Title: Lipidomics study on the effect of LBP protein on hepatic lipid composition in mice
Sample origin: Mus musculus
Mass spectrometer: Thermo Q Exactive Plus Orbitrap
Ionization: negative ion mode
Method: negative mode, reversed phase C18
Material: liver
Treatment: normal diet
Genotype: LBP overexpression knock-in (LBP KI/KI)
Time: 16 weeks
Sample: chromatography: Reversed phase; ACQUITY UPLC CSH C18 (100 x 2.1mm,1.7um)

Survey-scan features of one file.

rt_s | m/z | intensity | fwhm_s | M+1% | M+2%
528 | 219.3938 | 1.1e5 | 5 | - | -
528 | 893.5619 | 1.0e5 | 10 | - | -
528 | 882.5416 | 7.7e4 | 10 | - | -
528 | 335.8888 | 7.6e4 | 10 | - | -
529 | 951.5236 | 3.5e5 | 7 | 41 | -
529 | 235.9243 | 3.4e5 | 432 | - | -
529 | 687.5399 | 3.0e5 | 5 | - | -
529 | 877.5223 | 2.5e5 | 5 | - | -
529 | 230.9538 | 2.1e5 | 12 | - | -
529 | 829.4685 | 2.1e5 | 5 | - | -
529 | 799.5233 | 2.0e5 | 5 | - | -
529 | 1019.5075 | 1.9e5 | 7 | - | -
529 | 945.5064 | 1.5e5 | 7 | 66 | -
529 | 961.4774 | 1.1e5 | 7 | - | -
529 | 1029.4651 | 8.8e4 | 8 | - | -
529 | 362.9384 | 7.0e4 | 8 | - | -
529 | 201.1475 | 5.6e4 | 10 | - | -
530 | 394.8880 | 3.5e5 | 11 | - | -
530 | 377.2703 | 2.9e5 | 10 | - | -
530 | 805.5200 | 2.4e5 | 7 | 34 | -
530 | 699.4739 | 2.1e5 | 33 | - | -
530 | 764.5511 | 2.0e5 | 7 | - | -
530 | 818.5112 | 1.9e5 | 5 | - | -
530 | 387.1120 | 1.7e5 | 12 | - | -
530 | 700.4785 | 1.7e5 | 7 | - | -
530 | 367.9039 | 1.5e5 | 10 | - | -
530 | 504.3510 | 1.3e5 | 5 | - | -
530 | 307.0339 | 1.2e5 | 40 | - | -
530 | 258.9139 | 1.1e5 | 10 | - | -
530 | 809.5131 | 9.3e4 | 11 | - | -
530 | 271.1897 | 9.2e4 | 25 | - | -
530 | 211.0957 | 7.4e4 | 11 | - | -
530 | 270.2137 | 7.4e4 | 11 | - | -
530 | 205.0235 | 4.3e4 | 10 | - | -
532 | 745.4794 | 2.5e5 | 12 | 60 | -
532 | 326.9010 | 1.6e5 | 12 | - | -
532 | 897.5455 | 1.3e5 | 8 | - | -
532 | 1537.0846 | 1.3e5 | 5 | - | -
532 | 320.8840 | 1.1e5 | 11 | - | -
532 | 833.5108 | 1.1e5 | 7 | - | -
532 | 208.0631 | 1.1e5 | 7 | - | -
532 | 970.4858 | 1.0e5 | 7 | - | -
532 | 203.0584 | 9.2e4 | 11 | - | -
532 | 675.5164 | 9.0e4 | 6 | - | -
532 | 741.5111 | 8.8e4 | 5 | - | -
532 | 309.1686 | 7.5e4 | 10 | - | -
532 | 341.1063 | 7.5e4 | 12 | - | -
532 | 486.3490 | 7.0e4 | 11 | - | -
532 | 312.2241 | 6.9e4 | 10 | - | -
532 | 207.0645 | 6.3e4 | 10 | - | -
532 | 299.1844 | 5.8e4 | 7 | - | -
532 | 950.5031 | 4.4e4 | 7 | - | -
533 | 860.5391 | 3.6e5 | 7 | - | -
533 | 316.9456 | 3.2e5 | 12 | - | -
533 | 986.4670 | 3.0e5 | 12 | 72 | -
533 | 318.7350 | 2.9e5 | 11 | - | -
533 | 208.6310 | 2.6e5 | 8 | - | -
533 | 892.4841 | 2.6e5 | 7 | 89 | 38
533 | 685.4776 | 2.4e5 | 7 | 58 | -
533 | 934.4488 | 2.4e5 | 8 | 76 | 40
533 | 1002.4355 | 2.1e5 | 6 | 64 | -
533 | 906.6098 | 2.1e5 | 7 | - | -
533 | 1054.4524 | 1.9e5 | 7 | 72 | -
533 | 976.4550 | 1.8e5 | 6 | - | -
533 | 208.8820 | 1.7e5 | 8 | - | -
533 | 954.4746 | 1.7e5 | 6 | - | -
533 | 872.4812 | 1.6e5 | 6 | - | -
533 | 459.3239 | 1.5e5 | 90 | - | -
533 | 1070.4229 | 1.4e5 | 6 | 70 | -
533 | 759.5146 | 1.4e5 | 6 | - | -
533 | 940.4681 | 1.4e5 | 6 | 67 | -
533 | 208.6372 | 1.3e5 | 8 | - | -
533 | 1047.4327 | 1.1e5 | 6 | 78 | -
533 | 979.4484 | 1.1e5 | 6 | 64 | -
533 | 280.9362 | 1.1e5 | 10 | - | -
533 | 298.2448 | 9.6e4 | 12 | - | -
533 | 204.9549 | 7.4e4 | 11 | - | -
533 | 208.8881 | 7.4e4 | 7 | - | -
533 | 456.8582 | 7.0e4 | 7 | - | -
533 | 215.0638 | 6.4e4 | 8 | - | -
533 | 254.9149 | 6.2e4 | 7 | - | -
533 | 228.7968 | 5.9e4 | 11 | - | -
533 | 324.2522 | 5.8e4 | 8 | - | -
533 | 271.1168 | 5.7e4 | 10 | - | -
533 | 217.1061 | 5.5e4 | 7 | - | -
533 | 299.2208 | 4.7e4 | 7 | - | -
534 | 1060.4679 | 3.1e5 | 6 | 60 | -
534 | 378.9156 | 2.5e5 | 12 | - | -
534 | 310.9287 | 2.1e5 | 11 | - | -
534 | 446.9032 | 1.9e5 | 6 | - | -
534 | 914.4641 | 1.5e5 | 7 | 59 | -
534 | 932.4936 | 1.4e5 | 7 | - | -
534 | 452.9198 | 1.3e5 | 7 | - | -
534 | 304.9120 | 1.1e5 | 10 | - | -
534 | 462.8760 | 8.6e4 | 8 | - | -
534 | 527.3919 | 8.4e4 | 8 | - | -
534 | 227.0906 | 7.7e4 | 11 | - | -
534 | 214.9498 | 6.9e4 | 11 | - | -
534 | 874.4783 | 6.0e4 | 8 | - | -
536 | 902.5861 | 3.8e5 | 6 | 60 | -
536 | 980.5040 | 2.6e5 | 4 | - | -
536 | 840.5703 | 1.4e5 | 10 | - | -
536 | 233.9283 | 4.5e4 | 6 | - | -
537 | 962.5303 | 3.7e5 | 6 | - | -
539 | 485.3453 | 2.3e5 | 102 | - | -
540 | 1772.0887 | 3.8e5 | 5 | 153 | -
540 | 233.1528 | 3.3e5 | 38 | - | -
540 | 229.1427 | 2.4e5 | 14 | - | -
541 | 201.1113 | 3.3e5 | 90 | - | -
541 | 216.0052 | 3.2e5 | 12 | - | -
541 | 206.8955 | 2.5e5 | 7 | - | -
541 | 972.4846 | 1.9e5 | 8 | - | -
543 | 816.5273 | 3.0e5 | 9 | - | -
545 | 1570.0797 | 3.1e5 | 12 | 136 | -
545 | 726.5033 | 2.8e5 | 4 | - | -
547 | 721.4976 | 3.5e5 | 5 | - | -
547 | 767.5307 | 3.3e5 | 8 | - | -
547 | 934.4487 | 2.4e5 | 7 | - | -
547 | 213.1429 | 2.2e5 | 5 | - | -
548 | 760.5096 | 2.7e5 | 7 | - | -
548 | 256.9532 | 2.3e5 | 5 | - | -
549 | 878.5132 | 3.4e5 | 12 | - | -
551 | 215.3863 | 2.4e5 | 5 | - | -
551 | 202.6313 | 1.9e5 | 11 | - | -
551 | 1000.5009 | 1.7e5 | 9 | - | -
551 | 1611.1317 | 1.6e5 | 7 | - | -
551 | 855.5199 | 1.6e5 | 8 | - | -
551 | 202.6365 | 1.2e5 | 8 | - | -
552 | 837.5410 | 3.9e5 | 11 | 46 | -
552 | 884.4618 | 2.2e5 | 8 | - | -
552 | 215.0905 | 1.5e5 | 16 | - | -
553 | 287.2208 | 1.4e5 | 33 | - | -
555 | 854.5181 | 3.5e5 | 12 | - | -
555 | 916.5339 | 1.9e5 | 11 | - | -
555 | 312.2242 | 9.5e4 | 10 | - | -
555 | 271.1894 | 9.3e4 | 33 | - | -
556 | 797.5302 | 2.9e5 | 5 | - | -
556 | 880.5916 | 1.8e5 | 8 | - | -
557 | 283.2623 | 8.9e4 | 8 | - | -
559 | 818.5414 | 3.8e5 | 7 | 83 | 74
559 | 207.1428 | 3.6e5 | 8 | - | -
559 | 734.5298 | 1.9e5 | 5 | - | -
559 | 207.3937 | 1.8e5 | 5 | - | -
560 | 768.5499 | 2.6e5 | 8 | - | -
560 | 1590.0595 | 1.9e5 | 5 | 99 | -
560 | 236.1036 | 1.3e5 | 18 | - | -
561 | 836.4701 | 3.7e5 | 5 | 31 | -
561 | 823.4796 | 3.2e5 | 10 | 71 | -
561 | 796.4623 | 3.1e5 | 7 | - | -
561 | 936.4483 | 2.7e5 | 7 | - | -
561 | 925.4381 | 2.4e5 | 5 | - | -
561 | 852.4840 | 2.0e5 | 5 | 48 | -
561 | 952.4195 | 1.9e5 | 5 | - | -
561 | 858.4508 | 1.8e5 | 5 | - | -
561 | 201.0749 | 1.5e5 | 29 | - | -
561 | 243.1583 | 1.2e5 | 89 | - | -
561 | 864.4476 | 1.0e5 | 5 | - | -
563 | 836.5755 | 3.0e5 | 6 | 64 | -
563 | 1527.0163 | 2.0e5 | 6 | - | -
563 | 1175.7677 | 1.3e5 | 5 | - | -
563 | 857.5107 | 1.0e5 | 22 | - | -
563 | 307.1893 | 8.2e4 | 24 | - | -
564 | 777.5217 | 3.5e5 | 6 | - | -
564 | 953.5328 | 1.6e5 | 10 | - | -
564 | 232.9298 | 8.6e4 | 28 | - | -
564 | 270.2136 | 7.2e4 | 8 | - | -
564 | 289.1275 | 6.8e4 | 28 | - | -
566 | 822.4737 | 3.6e5 | 11 | - | -
566 | 962.4655 | 3.5e5 | 7 | 58 | -
566 | 1553.0309 | 3.0e5 | 5 | - | -
566 | 849.4925 | 2.5e5 | 7 | - | -
566 | 978.4362 | 2.5e5 | 5 | - | -
566 | 862.4834 | 2.1e5 | 5 | - | -
566 | 848.4816 | 2.1e5 | 7 | - | -
566 | 1036.4691 | 1.7e5 | 5 | - | -
566 | 890.4603 | 1.6e5 | 11 | 74 | -
566 | 908.5588 | 1.5e5 | 5 | - | -
566 | 1030.4529 | 1.4e5 | 5 | - | -
566 | 257.1376 | 9.4e4 | 55 | - | -
566 | 203.0079 | 5.1e4 | 14 | - | -
567 | 761.5781 | 2.1e5 | 7 | 38 | -
567 | 862.5915 | 1.7e5 | 5 | - | -
567 | 879.5061 | 1.4e5 | 5 | - | -
567 | 307.0339 | 1.2e5 | 107 | - | -
567 | 390.8679 | 1.1e5 | 22 | - | -
567 | 443.2984 | 1.0e5 | 19 | - | -
567 | 858.5207 | 9.6e4 | 10 | - | -
567 | 217.1060 | 7.3e4 | 19 | - | -
568 | 221.8901 | 3.4e5 | 5 | - | -
568 | 988.5449 | 1.8e5 | 8 | - | -
568 | 222.1411 | 1.7e5 | 5 | - | -
568 | 221.8969 | 1.6e5 | 5 | - | -
568 | 851.5579 | 1.4e5 | 43 | - | -
568 | 344.1332 | 7.9e4 | 42 | - | -
568 | 271.0054 | 7.4e4 | 14 | - | -
570 | 1548.0890 | 2.3e5 | 5 | 69 | -
570 | 880.5905 | 1.9e5 | 11 | 38 | -
570 | 343.2466 | 1.1e5 | 102 | - | -
570 | 457.3142 | 9.7e4 | 21 | - | -
570 | 225.1112 | 8.1e4 | 8 | - | -
